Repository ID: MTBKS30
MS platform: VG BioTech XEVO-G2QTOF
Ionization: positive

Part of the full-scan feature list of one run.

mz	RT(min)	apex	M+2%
141.959	0.10	9.0e1	-
97.969	0.26	8.6e1	-
97.969	0.54	1.5e2	-
141.957	0.62	2.5e1	-
142.123	0.95	1.7e3	-
96.081	0.95	1.2e2	-
124.112	0.95	1.1e2	-
68.995	1.32	8.3e1	-
68.998	1.41	6.7e1	-
120.080	2.27	1.9e3	-
220.120	2.40	2.1e2	-
72.081	2.51	4.9e1	-
145.025	2.52	6.2e1	-
163.038	2.68	1.0e3	-
355.105	2.68	3.5e2	-
146.061	2.80	1.7e2	-
188.070	2.82	4.3e2	-
163.038	2.88	6.0e2	-
709.189	2.88	2.1e2	-
710.201	2.88	2.0e2	-
447.109	2.89	5.3e2	-
499.126	2.89	1.9e2	-
711.216	2.89	4.1e1	-
691.181	2.90	2.2e2	-
448.118	2.90	2.0e2	-
325.073	2.90	9.3e1	-
89.040	3.07	1.9e2	-
163.039	3.08	1.1e4	1
135.044	3.08	6.8e2	-
117.033	3.09	6.1e2	-
355.101	3.09	5.3e2	-
118.033	3.09	5.7e1	-
145.028	3.10	1.2e3	-
89.037	3.10	1.4e2	-
162.034	3.15	3.5e1	-
89.032	3.15	2.3e1	-
162.030	3.20	3.0e1	-
163.038	3.39	1.2e3	-
145.029	3.39	1.1e2	-
135.042	3.44	2.1e2	-
117.030	3.44	9.8e1	-
163.039	3.57	1.3e2	-
145.032	3.57	7.4e1	-
147.043	3.80	4.4e2	-
119.046	3.81	2.4e2	-
91.054	3.81	1.4e2	-
85.030	4.08	7.2e1	-
109.028	4.08	5.7e1	-
303.051	4.08	5.5e3	3
145.047	4.08	6.3e1	-
465.101	4.09	1.7e2	-
247.061	4.09	4.6e1	-
165.018	4.10	1.0e2	-
153.017	4.10	1.9e2	-
609.163	4.29	1.9e2	-
834.272	4.49	4.2e2	-
820.300	4.79	1.9e2	-
122.026	4.83	5.1e1	-
527.186	5.08	2.6e2	-
509.174	5.09	1.6e2	-
761.262	5.26	6.3e2	-
494.184	5.31	9.1e1	-
493.189	5.33	2.6e2	-
465.195	5.34	1.3e2	-
591.155	5.34	9.3e2	8
592.171	5.34	9.7e1	-
431.178	5.34	4.2e1	-
457.171	5.35	3.6e1	-
493.178	5.37	2.1e2	-
509.172	5.51	1.0e2	-
625.166	5.52	2.7e2	-
527.193	5.52	1.8e2	-
491.182	5.57	5.2e1	-
528.201	5.58	2.7e1	-
481.191	5.59	5.3e1	-
143.085	5.87	2.4e1	-
483.202	5.89	1.3e3	9
465.191	5.91	8.6e1	-
528.215	6.62	2.1e2	-
509.173	6.63	2.2e2	-
491.165	6.63	8.6e1	-
527.196	6.64	5.6e2	-
509.185	6.64	2.9e2	-
184.073	9.13	1.8e2	-
149.930	11.03	1.9e2	-
646.250	11.42	3.0e2	-
149.023	11.51	3.3e2	-
105.950	12.45	3.7e1	-
102.012	13.17	3.8e1	-
97.964	13.29	6.6e1	-
141.958	13.40	1.3e2	-
97.974	13.45	4.8e1	-
97.968	13.56	1.6e2	-
97.968	13.60	1.6e2	-
141.957	13.61	1.4e2	-
97.972	13.65	1.4e2	-
141.959	13.68	1.9e2	-
100.931	13.70	9.5e1	-
97.971	13.73	1.4e2	-
141.956	13.87	1.2e2	-
97.968	13.94	2.1e2	-
97.969	13.99	1.7e2	-
141.952	14.09	3.8e1	-
141.956	14.18	7.0e1	-
97.972	14.20	7.4e1	-
97.968	14.25	1.6e2	-
141.961	14.26	8.7e1	-
100.933	14.27	4.2e1	-
97.968	14.32	9.6e1	-
141.956	14.39	8.0e1	-
97.971	14.50	8.6e1	-
97.968	14.54	1.7e2	-
96.962	14.71	2.7e1	-
97.970	14.80	8.0e1	-
141.960	14.86	5.7e1	-
97.969	14.89	1.4e2	-
141.957	14.92	1.1e2	-
